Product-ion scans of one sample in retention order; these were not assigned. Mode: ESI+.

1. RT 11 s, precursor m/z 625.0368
<pre>
mz=393.9704 int=2
mz=455.9880 int=2
mz=475.9932 int=2
mz=477.9890 int=4
mz=540.0059 int=11
mz=558.0162 int=4
mz=622.0288 int=100
mz=623.0319 int=19
</pre>

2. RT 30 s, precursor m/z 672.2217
<pre>
mz=130.0497 int=7
mz=144.0110 int=10
mz=144.0471 int=5
mz=150.0583 int=5
mz=162.0582 int=43
mz=163.0603 int=3
mz=172.0420 int=7
mz=230.0481 int=49
mz=231.0509 int=5
mz=247.0746 int=12
mz=248.0589 int=47
mz=249.0627 int=4
mz=265.0852 int=100
mz=266.0879 int=13
mz=267.0826 int=5
mz=279.1000 int=5
mz=319.0962 int=29
mz=320.0988 int=3
mz=331.0977 int=3
mz=394.1276 int=93
mz=395.1310 int=17
mz=396.1288 int=7
</pre>

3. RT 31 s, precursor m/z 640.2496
<pre>
mz=130.0507 int=9
mz=144.0100 int=10
mz=144.0470 int=7
mz=162.0221 int=4
mz=162.0581 int=53
mz=163.0600 int=6
mz=172.0427 int=10
mz=230.0482 int=54
mz=231.0498 int=7
mz=247.0749 int=15
mz=247.1314 int=4
mz=248.0584 int=47
mz=249.0610 int=7
mz=250.0564 int=4
mz=265.0851 int=100
mz=266.0871 int=11
mz=267.0824 int=5
mz=319.0970 int=33
mz=320.0992 int=5
mz=394.1273 int=98
mz=395.1313 int=19
mz=396.1287 int=7
</pre>

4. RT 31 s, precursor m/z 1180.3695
<pre>
mz=265.0850 int=14
mz=319.0947 int=3
mz=394.1280 int=100
mz=395.1308 int=17
mz=396.1284 int=7
</pre>

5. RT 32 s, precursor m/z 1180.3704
<pre>
mz=248.0581 int=2
mz=265.0854 int=15
mz=319.0972 int=2
mz=394.1281 int=100
mz=395.1308 int=17
mz=396.1270 int=6
mz=787.2451 int=2
</pre>

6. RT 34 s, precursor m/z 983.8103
<pre>
mz=162.0586 int=3
mz=230.0474 int=3
mz=248.0579 int=5
mz=265.0849 int=25
mz=266.0887 int=3
mz=319.0958 int=4
mz=394.1277 int=100
mz=395.1304 int=16
mz=396.1278 int=7
</pre>

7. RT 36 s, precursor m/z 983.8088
<pre>
mz=162.0580 int=4
mz=230.0481 int=3
mz=248.0587 int=7
mz=265.0847 int=29
mz=266.0872 int=3
mz=319.0965 int=4
mz=394.1279 int=100
mz=395.1299 int=17
mz=396.1285 int=8
</pre>

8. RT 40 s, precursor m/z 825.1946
<pre>
mz=162.0587 int=5
mz=203.0548 int=15
mz=242.0998 int=6
mz=265.0903 int=7
mz=312.0468 int=7
mz=313.0547 int=10
mz=330.0605 int=6
mz=376.1190 int=5
mz=394.1295 int=15
mz=416.1134 int=22
mz=417.1105 int=9
mz=430.1350 int=8
mz=432.0749 int=100
mz=434.0749 int=7
mz=438.0739 int=6
mz=450.0990 int=7
mz=622.0331 int=6
mz=644.0093 int=8
mz=825.1956 int=18
</pre>

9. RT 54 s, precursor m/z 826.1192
<pre>
mz=146.0603 int=2
mz=188.0702 int=31
mz=189.0737 int=5
mz=205.0972 int=13
mz=622.0291 int=100
mz=623.0327 int=15
mz=624.0328 int=2
</pre>

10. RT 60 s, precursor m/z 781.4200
<pre>
mz=132.1018 int=15
mz=198.1134 int=2
mz=244.1170 int=4
mz=261.1444 int=100
mz=262.1469 int=15
mz=575.2024 int=2
</pre>

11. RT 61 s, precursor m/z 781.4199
<pre>
mz=132.1015 int=13
mz=244.1190 int=3
mz=261.1442 int=100
mz=262.1480 int=14
mz=263.1492 int=2
</pre>

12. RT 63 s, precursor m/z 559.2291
<pre>
mz=86.0965 int=4
mz=132.1018 int=13
mz=162.0587 int=6
mz=167.9964 int=5
mz=186.0084 int=11
mz=188.0688 int=8
mz=204.0179 int=6
mz=244.1179 int=6
mz=253.0850 int=5
mz=261.1457 int=21
mz=262.1488 int=5
mz=271.0968 int=5
mz=272.0818 int=5
mz=282.0618 int=8
mz=299.0909 int=73
mz=300.0876 int=11
mz=317.1022 int=100
mz=318.1002 int=12
mz=335.1142 int=8
mz=428.1390 int=6
mz=430.1906 int=8
mz=559.2294 int=12
</pre>

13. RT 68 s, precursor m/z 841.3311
<pre>
mz=132.1008 int=8
mz=145.0326 int=13
mz=162.0579 int=29
mz=163.0598 int=3
mz=244.1199 int=3
mz=261.1446 int=78
mz=262.1470 int=13
mz=283.1233 int=3
mz=291.1006 int=100
mz=292.1033 int=15
mz=293.0995 int=5
mz=313.0808 int=3
mz=589.1818 int=3
</pre>

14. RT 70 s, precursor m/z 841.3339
<pre>
mz=132.1017 int=10
mz=145.0315 int=14
mz=162.0580 int=31
mz=163.0603 int=3
mz=244.1187 int=3
mz=261.1441 int=64
mz=262.1471 int=8
mz=274.0754 int=2
mz=291.1011 int=100
mz=292.1033 int=13
mz=293.1009 int=5
mz=589.1783 int=2
</pre>

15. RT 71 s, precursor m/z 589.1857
<pre>
mz=132.1022 int=24
mz=133.1060 int=9
mz=145.0310 int=22
mz=162.0566 int=24
mz=167.9968 int=18
mz=198.1149 int=9
mz=229.0511 int=10
mz=244.1185 int=12
mz=261.1439 int=50
mz=271.0958 int=8
mz=274.0713 int=9
mz=291.0994 int=29
mz=299.0918 int=52
mz=300.0835 int=9
mz=301.0666 int=10
mz=317.1020 int=100
mz=318.1048 int=14
mz=319.0894 int=10
mz=329.0470 int=36
mz=335.1117 int=17
mz=347.0580 int=41
mz=558.0104 int=18
</pre>

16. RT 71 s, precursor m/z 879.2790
<pre>
mz=132.0992 int=19
mz=145.0324 int=18
mz=244.1173 int=7
mz=261.1444 int=100
mz=262.1470 int=16
mz=283.1237 int=17
mz=291.0985 int=62
mz=299.0881 int=6
mz=313.0795 int=14
mz=317.1017 int=20
mz=327.0832 int=7
mz=329.0463 int=11
mz=347.0579 int=29
mz=458.0940 int=19
mz=459.0920 int=7
mz=460.1424 int=23
mz=589.1826 int=69
mz=590.1888 int=29
mz=591.1837 int=8
mz=619.1402 int=57
mz=620.1512 int=7
mz=621.1400 int=12
</pre>

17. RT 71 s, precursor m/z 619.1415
<pre>
mz=269.9369 int=6
mz=287.9460 int=4
mz=289.9436 int=7
mz=290.9295 int=4
mz=291.9390 int=4
mz=331.9539 int=12
mz=333.9519 int=4
mz=347.0577 int=5
mz=351.9606 int=8
mz=352.9441 int=4
mz=353.9551 int=4
mz=393.9709 int=21
mz=395.9674 int=4
mz=413.9771 int=14
mz=415.9716 int=11
mz=455.9875 int=20
mz=457.9817 int=6
mz=475.9944 int=23
mz=477.9892 int=37
mz=540.0063 int=100
mz=541.0079 int=8
mz=558.0157 int=30
</pre>

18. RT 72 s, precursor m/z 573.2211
<pre>
mz=145.0325 int=17
mz=152.0300 int=19
mz=154.0837 int=14
mz=162.0564 int=8
mz=167.0127 int=11
mz=184.0398 int=37
mz=198.1080 int=7
mz=261.1434 int=18
mz=265.1094 int=7
mz=266.1203 int=6
mz=283.1267 int=100
mz=284.1302 int=15
mz=291.1014 int=11
mz=295.0732 int=9
mz=313.0840 int=50
mz=314.0907 int=7
mz=315.0609 int=6
mz=315.0892 int=7
mz=333.0690 int=5
mz=341.0278 int=5
</pre>

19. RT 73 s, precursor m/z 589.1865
<pre>
mz=132.1009 int=31
mz=145.0330 int=21
mz=162.0571 int=11
mz=186.0067 int=9
mz=211.0352 int=10
mz=244.1182 int=9
mz=261.1450 int=36
mz=274.0747 int=8
mz=289.1047 int=8
mz=291.1013 int=12
mz=299.0927 int=48
mz=317.1015 int=100
mz=329.0516 int=14
mz=330.0470 int=9
mz=335.1165 int=9
mz=347.0587 int=55
mz=365.0728 int=9
mz=428.1403 int=10
mz=460.1396 int=12
mz=558.0206 int=32
mz=586.0501 int=11
mz=589.1794 int=10
</pre>

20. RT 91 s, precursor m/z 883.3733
<pre>
mz=120.0808 int=4
mz=166.0860 int=29
mz=167.0894 int=3
mz=278.1025 int=3
mz=295.1288 int=100
mz=296.1320 int=16
mz=297.1336 int=2
</pre>

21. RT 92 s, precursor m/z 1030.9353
<pre>
mz=120.0807 int=2
mz=166.0862 int=15
mz=295.1288 int=100
mz=296.1321 int=16
mz=589.2507 int=2
</pre>

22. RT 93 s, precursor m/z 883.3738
<pre>
mz=120.0805 int=5
mz=166.0860 int=28
mz=167.0892 int=3
mz=278.1020 int=3
mz=295.1288 int=100
mz=296.1324 int=16
mz=297.1338 int=2
</pre>

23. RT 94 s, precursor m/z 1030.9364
<pre>
mz=120.0806 int=3
mz=166.0862 int=14
mz=295.1288 int=100
mz=296.1319 int=16
mz=297.1342 int=3
</pre>

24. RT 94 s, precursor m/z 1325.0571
<pre>
mz=166.0858 int=7
mz=295.1287 int=100
mz=296.1318 int=16
mz=297.1353 int=2
mz=589.2498 int=10
mz=590.2532 int=3
</pre>

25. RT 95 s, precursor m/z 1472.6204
<pre>
mz=166.0860 int=6
mz=295.1288 int=100
mz=296.1318 int=16
mz=589.2505 int=18
mz=590.2547 int=5
</pre>

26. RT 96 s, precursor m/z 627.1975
<pre>
mz=120.0794 int=5
mz=166.0856 int=13
mz=176.0387 int=5
mz=204.0339 int=10
mz=222.0447 int=13
mz=240.0541 int=6
mz=278.1057 int=5
mz=289.0871 int=5
mz=295.1295 int=11
mz=305.0808 int=6
mz=333.0750 int=56
mz=334.0775 int=12
mz=351.0852 int=100
mz=352.0874 int=17
mz=353.0901 int=5
mz=369.1009 int=10
mz=462.1182 int=5
mz=498.1550 int=15
mz=542.0087 int=5
mz=624.0326 int=42
mz=625.0378 int=8
mz=627.1965 int=13
</pre>

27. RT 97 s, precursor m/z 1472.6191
<pre>
mz=166.0863 int=6
mz=295.1290 int=100
mz=296.1316 int=16
mz=297.1349 int=2
mz=589.2508 int=17
mz=590.2534 int=5
</pre>

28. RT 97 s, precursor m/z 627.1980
<pre>
mz=166.0848 int=10
mz=186.0091 int=4
mz=204.0311 int=14
mz=222.0419 int=9
mz=232.1017 int=4
mz=240.0533 int=12
mz=295.1301 int=11
mz=296.1290 int=4
mz=315.0655 int=5
mz=316.0493 int=5
mz=333.0759 int=61
mz=334.0772 int=7
mz=351.0846 int=100
mz=352.0901 int=17
mz=369.0971 int=13
mz=462.1163 int=4
mz=498.1497 int=12
mz=499.1618 int=4
mz=542.0115 int=9
mz=624.0328 int=53
mz=625.0449 int=10
mz=627.1987 int=8
</pre>

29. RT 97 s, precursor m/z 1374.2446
<pre>
mz=166.0862 int=10
mz=295.1286 int=100
mz=296.1324 int=15
mz=297.1348 int=3
mz=589.2499 int=15
mz=590.2528 int=5
</pre>

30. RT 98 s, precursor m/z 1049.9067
<pre>
mz=120.0809 int=7
mz=166.0856 int=32
mz=167.0915 int=2
mz=278.0976 int=2
mz=295.1291 int=100
mz=296.1324 int=19
mz=297.1327 int=5
mz=317.1076 int=5
mz=351.0851 int=4
mz=462.1186 int=6
mz=498.1542 int=8
mz=589.2465 int=2
mz=613.2068 int=3
mz=627.1981 int=78
mz=628.2037 int=22
mz=629.1996 int=6
mz=631.1945 int=3
</pre>

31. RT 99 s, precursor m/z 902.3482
<pre>
mz=120.0811 int=6
mz=166.0855 int=39
mz=167.0885 int=3
mz=188.0687 int=2
mz=278.1019 int=5
mz=295.1282 int=100
mz=296.1333 int=16
mz=297.1324 int=2
mz=317.1112 int=40
mz=318.1153 int=5
mz=333.0803 int=3
mz=351.0876 int=12
mz=352.0916 int=3
mz=462.1156 int=4
mz=498.1548 int=10
mz=499.1591 int=2
mz=613.2131 int=7
mz=614.2050 int=3
mz=627.1971 int=68
mz=628.2015 int=22
mz=629.2119 int=4
mz=631.1926 int=2
</pre>

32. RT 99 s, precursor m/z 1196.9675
<pre>
mz=120.0810 int=4
mz=166.0859 int=19
mz=167.0892 int=2
mz=232.0956 int=3
mz=278.1066 int=2
mz=295.1291 int=100
mz=296.1321 int=18
mz=297.1328 int=2
mz=317.1103 int=19
mz=318.1128 int=4
mz=462.1222 int=2
mz=498.1563 int=4
mz=613.2119 int=6
mz=627.1976 int=52
mz=628.2032 int=14
mz=629.1963 int=3
mz=631.2016 int=2
mz=643.1740 int=4
</pre>

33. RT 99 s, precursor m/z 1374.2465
<pre>
mz=166.0862 int=10
mz=295.1290 int=100
mz=296.1306 int=13
mz=297.1323 int=3
mz=589.2478 int=11
mz=590.2573 int=4
mz=883.3648 int=2
</pre>

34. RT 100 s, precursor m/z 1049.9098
<pre>
mz=120.0816 int=4
mz=166.0868 int=22
mz=278.0989 int=3
mz=295.1283 int=100
mz=296.1314 int=18
mz=297.1376 int=2
mz=317.1112 int=10
mz=339.0957 int=4
mz=351.0839 int=2
mz=462.1180 int=3
mz=498.1513 int=7
mz=613.2114 int=5
mz=627.1980 int=62
mz=628.1993 int=23
mz=629.2061 int=5
mz=633.2106 int=4
</pre>

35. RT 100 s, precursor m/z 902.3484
<pre>
mz=120.0816 int=6
mz=166.0866 int=24
mz=167.0903 int=4
mz=188.0712 int=3
mz=278.1005 int=7
mz=295.1288 int=100
mz=296.1335 int=14
mz=297.1334 int=4
mz=299.1024 int=3
mz=317.1108 int=47
mz=318.1170 int=5
mz=333.0768 int=6
mz=339.0913 int=5
mz=351.0893 int=10
mz=462.1171 int=4
mz=498.1557 int=9
mz=499.1608 int=4
mz=613.2035 int=3
mz=627.1976 int=59
mz=628.2057 int=18
mz=629.2040 int=4
mz=633.2156 int=3
</pre>

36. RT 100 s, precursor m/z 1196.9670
<pre>
mz=120.0794 int=4
mz=166.0863 int=16
mz=167.0870 int=3
mz=278.1021 int=2
mz=295.1290 int=100
mz=296.1324 int=15
mz=317.1125 int=34
mz=318.1154 int=4
mz=339.0947 int=3
mz=498.1496 int=2
mz=611.2281 int=4
mz=613.2144 int=5
mz=627.1970 int=57
mz=628.1991 int=18
mz=629.2021 int=3
mz=633.2172 int=3
mz=643.1706 int=3
mz=921.3222 int=3
</pre>

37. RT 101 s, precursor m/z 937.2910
<pre>
mz=120.0787 int=6
mz=166.0867 int=23
mz=167.0897 int=5
mz=277.1170 int=13
mz=295.1279 int=99
mz=296.1321 int=10
mz=304.0512 int=17
mz=305.0581 int=8
mz=317.1068 int=11
mz=331.0380 int=8
mz=347.0544 int=7
mz=349.0481 int=43
mz=350.0506 int=8
mz=367.0605 int=18
mz=385.0796 int=5
mz=479.0862 int=5
mz=514.1307 int=19
mz=642.1687 int=13
mz=643.1723 int=100
mz=644.1691 int=31
mz=645.1754 int=12
mz=652.1099 int=5
</pre>

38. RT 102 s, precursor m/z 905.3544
<pre>
mz=120.0822 int=4
mz=166.0856 int=25
mz=167.0890 int=3
mz=188.0687 int=3
mz=278.1057 int=5
mz=295.1284 int=70
mz=296.1313 int=21
mz=317.1109 int=100
mz=318.1149 int=13
mz=339.0922 int=4
mz=351.0854 int=7
mz=462.1143 int=3
mz=498.1508 int=7
mz=499.1568 int=2
mz=611.2133 int=3
mz=613.2087 int=11
mz=614.2096 int=3
mz=627.1963 int=34
mz=628.2043 int=13
mz=629.2078 int=4
mz=643.1652 int=7
</pre>

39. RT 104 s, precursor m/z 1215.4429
<pre>
mz=120.0792 int=5
mz=166.0873 int=14
mz=295.1293 int=100
mz=296.1318 int=18
mz=317.1096 int=23
mz=318.1235 int=4
mz=339.0924 int=6
mz=351.0875 int=9
mz=498.1480 int=4
mz=613.2032 int=3
mz=627.1985 int=42
mz=628.1967 int=14
mz=629.2006 int=5
mz=633.2086 int=3
mz=649.1868 int=10
mz=655.2020 int=3
mz=665.1464 int=18
mz=666.1522 int=5
mz=671.1562 int=6
mz=683.1497 int=4
mz=959.2694 int=6
mz=997.2241 int=6
</pre>

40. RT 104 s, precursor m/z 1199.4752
<pre>
mz=120.0817 int=3
mz=166.0855 int=30
mz=167.0866 int=3
mz=295.1279 int=100
mz=296.1298 int=22
mz=297.1387 int=4
mz=317.1094 int=74
mz=318.1125 int=9
mz=339.0904 int=4
mz=498.1564 int=3
mz=611.2255 int=7
mz=612.2296 int=3
mz=613.2078 int=4
mz=627.2013 int=30
mz=628.1992 int=11
mz=629.1995 int=2
mz=633.2057 int=4
mz=643.1567 int=4
mz=665.1421 int=3
mz=683.1479 int=3
</pre>

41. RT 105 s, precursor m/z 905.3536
<pre>
mz=120.0797 int=4
mz=166.0869 int=16
mz=188.0698 int=7
mz=278.1003 int=3
mz=295.1285 int=42
mz=296.1308 int=9
mz=299.0994 int=2
mz=317.1110 int=100
mz=318.1131 int=9
mz=319.1174 int=3
mz=333.0724 int=2
mz=339.0925 int=8
mz=340.0927 int=2
mz=351.0850 int=7
mz=498.1476 int=3
mz=613.2074 int=8
mz=627.1964 int=20
mz=628.2070 int=7
mz=629.1979 int=2
mz=643.1846 int=2
</pre>

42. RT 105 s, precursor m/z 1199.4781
<pre>
mz=166.0859 int=16
mz=278.0979 int=4
mz=295.1288 int=100
mz=296.1331 int=25
mz=317.1108 int=83
mz=318.1157 int=17
mz=319.1164 int=4
mz=339.0906 int=7
mz=479.1658 int=3
mz=611.2267 int=5
mz=627.2012 int=30
mz=628.2093 int=10
mz=633.2042 int=5
mz=634.2167 int=3
mz=643.1675 int=5
mz=649.1721 int=3
</pre>

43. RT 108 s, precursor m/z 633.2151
<pre>
mz=120.0821 int=16
mz=166.0860 int=22
mz=174.0137 int=10
mz=189.0750 int=6
mz=210.0498 int=42
mz=278.0990 int=11
mz=294.0685 int=6
mz=295.1284 int=12
mz=303.0644 int=8
mz=322.0728 int=16
mz=339.0914 int=100
mz=340.0937 int=20
mz=355.0733 int=11
mz=373.0629 int=6
</pre>

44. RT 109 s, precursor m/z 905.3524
<pre>
mz=166.0868 int=10
mz=188.0667 int=10
mz=295.1282 int=22
mz=296.1324 int=8
mz=317.1104 int=100
mz=318.1125 int=12
mz=319.1265 int=3
mz=339.0926 int=3
mz=449.1485 int=3
mz=498.1498 int=5
mz=524.0538 int=3
mz=613.2045 int=4
mz=627.1939 int=12
mz=628.2065 int=3
mz=665.1255 int=3
</pre>

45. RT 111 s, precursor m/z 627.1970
<pre>
mz=204.0335 int=2
mz=269.9324 int=2
mz=291.9496 int=2
mz=333.0776 int=10
mz=334.0769 int=2
mz=339.0900 int=2
mz=351.0862 int=15
mz=352.0914 int=5
mz=369.1059 int=3
mz=393.9799 int=3
mz=458.0002 int=4
mz=477.9979 int=3
mz=478.9916 int=4
mz=479.9954 int=3
mz=541.0087 int=3
mz=542.0110 int=11
mz=560.0264 int=6
mz=623.0315 int=10
mz=624.0339 int=100
mz=625.0312 int=15
</pre>

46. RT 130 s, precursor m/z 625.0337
<pre>
mz=393.9712 int=3
mz=455.9870 int=2
mz=475.9937 int=3
mz=477.9894 int=4
mz=540.0060 int=11
mz=558.0176 int=4
mz=622.0286 int=100
mz=623.0316 int=18
</pre>

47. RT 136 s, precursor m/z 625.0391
<pre>
mz=393.9712 int=3
mz=455.9873 int=2
mz=475.9941 int=3
mz=477.9894 int=4
mz=540.0068 int=12
mz=558.0162 int=4
mz=622.0287 int=100
mz=623.0320 int=18
</pre>

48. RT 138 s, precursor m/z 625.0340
<pre>
mz=393.9709 int=3
mz=455.9879 int=2
mz=475.9945 int=3
mz=477.9899 int=4
mz=540.0063 int=11
mz=558.0171 int=4
mz=622.0287 int=100
mz=623.0320 int=19
</pre>

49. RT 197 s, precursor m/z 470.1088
<pre>
mz=84.0434 int=7
mz=104.9812 int=9
mz=124.0744 int=12
mz=130.0494 int=52
mz=131.0493 int=11
mz=142.0870 int=8
mz=148.0267 int=26
mz=170.0808 int=100
mz=171.0837 int=10
mz=177.0329 int=81
mz=181.0572 int=7
mz=203.9478 int=6
mz=211.0214 int=9
mz=213.1234 int=8
mz=231.0428 int=5
mz=251.0504 int=12
mz=288.0626 int=6
mz=289.0521 int=5
mz=305.0631 int=8
mz=380.0930 int=17
</pre>

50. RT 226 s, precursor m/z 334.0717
<pre>
mz=95.0591 int=7
mz=104.9831 int=37
mz=110.0711 int=100
mz=113.0154 int=9
mz=113.0395 int=4
mz=115.0525 int=4
mz=116.0567 int=8
mz=118.9988 int=18
mz=136.0890 int=6
mz=145.0286 int=6
mz=156.0766 int=28
mz=162.0581 int=10
mz=182.0927 int=39
mz=194.0298 int=5
mz=196.1078 int=7
mz=197.1145 int=11
mz=214.0469 int=8
mz=229.1057 int=7
mz=260.0477 int=5
mz=261.0616 int=4
</pre>

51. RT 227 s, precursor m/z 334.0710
<pre>
mz=104.9828 int=20
mz=110.0709 int=100
mz=111.0738 int=7
mz=113.0412 int=6
mz=114.0498 int=5
mz=115.0571 int=6
mz=116.9827 int=6
mz=118.9979 int=15
mz=123.0800 int=4
mz=136.0889 int=8
mz=140.0270 int=5
mz=145.0142 int=5
mz=156.0773 int=48
mz=157.0819 int=4
mz=162.0550 int=6
mz=179.0008 int=5
mz=182.0912 int=34
mz=187.0434 int=7
mz=197.1154 int=10
mz=214.0474 int=6
mz=229.1089 int=7
mz=260.0473 int=6
</pre>

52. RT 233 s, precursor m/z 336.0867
<pre>
mz=95.0574 int=5
mz=104.9820 int=76
mz=105.9842 int=3
mz=106.9759 int=4
mz=110.0712 int=100
mz=111.0742 int=6
mz=113.0165 int=5
mz=123.0794 int=4
mz=136.0834 int=3
mz=138.9687 int=11
mz=140.0276 int=18
mz=147.0311 int=5
mz=156.0763 int=38
mz=157.0817 int=5
mz=182.0960 int=4
mz=184.0895 int=3
mz=216.0610 int=5
mz=262.0664 int=6
mz=279.1248 int=4
</pre>

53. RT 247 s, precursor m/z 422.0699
<pre>
mz=69.0694 int=14
mz=99.0267 int=6
mz=101.0417 int=7
mz=110.0717 int=65
mz=111.0744 int=9
mz=123.0428 int=6
mz=129.0377 int=16
mz=156.0769 int=100
mz=161.0086 int=22
mz=174.0164 int=7
mz=209.0752 int=5
mz=220.0221 int=8
mz=251.1219 int=7
mz=348.0523 int=17
</pre>

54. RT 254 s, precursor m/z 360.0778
<pre>
mz=104.9818 int=12
mz=116.0530 int=9
mz=133.0990 int=5
mz=136.9760 int=5
mz=139.0048 int=5
mz=144.0798 int=5
mz=145.0315 int=72
mz=146.0305 int=5
mz=162.0582 int=100
mz=194.0328 int=6
mz=196.0311 int=8
mz=197.0812 int=8
mz=198.0525 int=9
mz=214.0490 int=50
mz=215.0509 int=5
mz=224.0685 int=9
mz=240.0662 int=8
mz=270.0823 int=6
mz=288.0854 int=8
</pre>

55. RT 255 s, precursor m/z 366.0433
<pre>
mz=110.0707 int=2
mz=123.0840 int=2
mz=136.0858 int=10
mz=150.1029 int=7
mz=182.0922 int=100
mz=183.0978 int=7
mz=196.1091 int=8
mz=197.1148 int=25
mz=207.0656 int=2
mz=229.1072 int=18
mz=261.0566 int=2
</pre>

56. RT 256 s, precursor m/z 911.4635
<pre>
mz=209.0775 int=3
mz=893.4476 int=5
mz=894.4501 int=5
mz=911.4623 int=100
</pre>

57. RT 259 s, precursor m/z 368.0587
<pre>
mz=136.0876 int=17
mz=137.0910 int=3
mz=150.1035 int=3
mz=181.0841 int=3
mz=182.0920 int=100
mz=183.0942 int=12
mz=196.1073 int=9
mz=197.0755 int=2
mz=197.1153 int=41
mz=198.1180 int=3
mz=229.1040 int=31
mz=261.0671 int=2
</pre>

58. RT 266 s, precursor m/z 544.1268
<pre>
mz=84.0450 int=6
mz=104.9824 int=13
mz=116.0536 int=14
mz=123.0422 int=7
mz=130.0514 int=20
mz=148.0247 int=12
mz=162.0207 int=6
mz=170.0806 int=100
mz=177.0350 int=17
mz=179.0487 int=7
mz=202.0533 int=37
mz=203.0556 int=7
mz=213.1207 int=11
mz=219.0786 int=30
mz=220.0825 int=9
mz=245.0969 int=6
mz=251.0514 int=12
mz=273.0910 int=11
mz=305.0641 int=7
mz=306.0705 int=7
mz=348.1255 int=21
mz=380.0917 int=8
</pre>

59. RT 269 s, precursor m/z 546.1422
<pre>
mz=112.0369 int=9
mz=116.0522 int=12
mz=116.0717 int=11
mz=130.0487 int=23
mz=142.0850 int=10
mz=162.0210 int=12
mz=170.0809 int=100
mz=171.0827 int=11
mz=177.0341 int=26
mz=179.0481 int=15
mz=197.0815 int=7
mz=202.0527 int=34
mz=211.0189 int=11
mz=219.0790 int=62
mz=220.0864 int=7
mz=231.0458 int=6
mz=245.0953 int=7
mz=251.0547 int=11
mz=273.0903 int=8
mz=305.0625 int=9
mz=348.1232 int=24
mz=380.0941 int=13
</pre>

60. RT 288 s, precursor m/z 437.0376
<pre>
mz=111.9948 int=19
mz=144.0652 int=7
mz=157.0189 int=8
mz=181.0892 int=6
mz=183.9980 int=16
mz=185.0063 int=100
mz=197.0811 int=9
mz=209.0781 int=11
mz=237.0363 int=7
mz=267.1196 int=7
mz=273.0047 int=10
mz=295.1583 int=6
mz=319.1607 int=6
mz=347.0233 int=9
mz=435.2079 int=8
</pre>

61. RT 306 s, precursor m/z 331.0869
<pre>
mz=61.0111 int=4
mz=73.0102 int=7
mz=81.0704 int=3
mz=87.0255 int=3
mz=101.0422 int=5
mz=104.9824 int=100
mz=105.9829 int=3
mz=106.9791 int=17
mz=112.0338 int=3
mz=113.0417 int=8
mz=114.0496 int=4
mz=115.0586 int=3
mz=116.0497 int=2
mz=118.9985 int=4
mz=137.0954 int=3
mz=145.0159 int=7
mz=147.0288 int=27
mz=148.0347 int=4
mz=165.0389 int=15
mz=167.0359 int=2
mz=229.0667 int=2
mz=269.0461 int=2
</pre>

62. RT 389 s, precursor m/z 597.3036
<pre>
mz=109.0990 int=6
mz=121.1032 int=5
mz=123.0413 int=5
mz=123.0795 int=8
mz=137.0557 int=6
mz=179.0667 int=5
mz=181.0831 int=6
mz=195.0966 int=8
mz=223.0949 int=8
mz=237.1083 int=8
mz=267.1237 int=5
mz=279.1176 int=5
mz=295.1182 int=9
mz=295.1579 int=4
mz=300.2905 int=5
mz=318.3004 int=25
mz=319.3055 int=4
mz=323.1475 int=6
mz=337.2739 int=100
mz=338.2769 int=21
mz=340.2863 int=7
mz=558.0156 int=5
</pre>

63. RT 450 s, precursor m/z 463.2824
<pre>
mz=67.0570 int=8
mz=95.0854 int=14
mz=98.9838 int=20
mz=107.0869 int=8
mz=109.0640 int=6
mz=109.0994 int=11
mz=119.0868 int=7
mz=121.1020 int=11
mz=123.0411 int=8
mz=127.0152 int=12
mz=137.1335 int=8
mz=155.0100 int=17
mz=175.1475 int=9
mz=201.0539 int=11
mz=207.0988 int=6
mz=237.1086 int=8
mz=277.1415 int=9
mz=337.2741 int=100
mz=338.2744 int=25
mz=339.2802 int=6
mz=460.3137 int=7
mz=461.3113 int=7
</pre>

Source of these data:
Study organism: Homo sapiens
Acquired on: maXis
Material: white.onions
Method: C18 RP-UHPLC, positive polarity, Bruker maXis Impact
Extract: ethanol
Data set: CIAO C18-LC-MS/MS Positive Polarity
Tags: fecal, plasma, food
Repository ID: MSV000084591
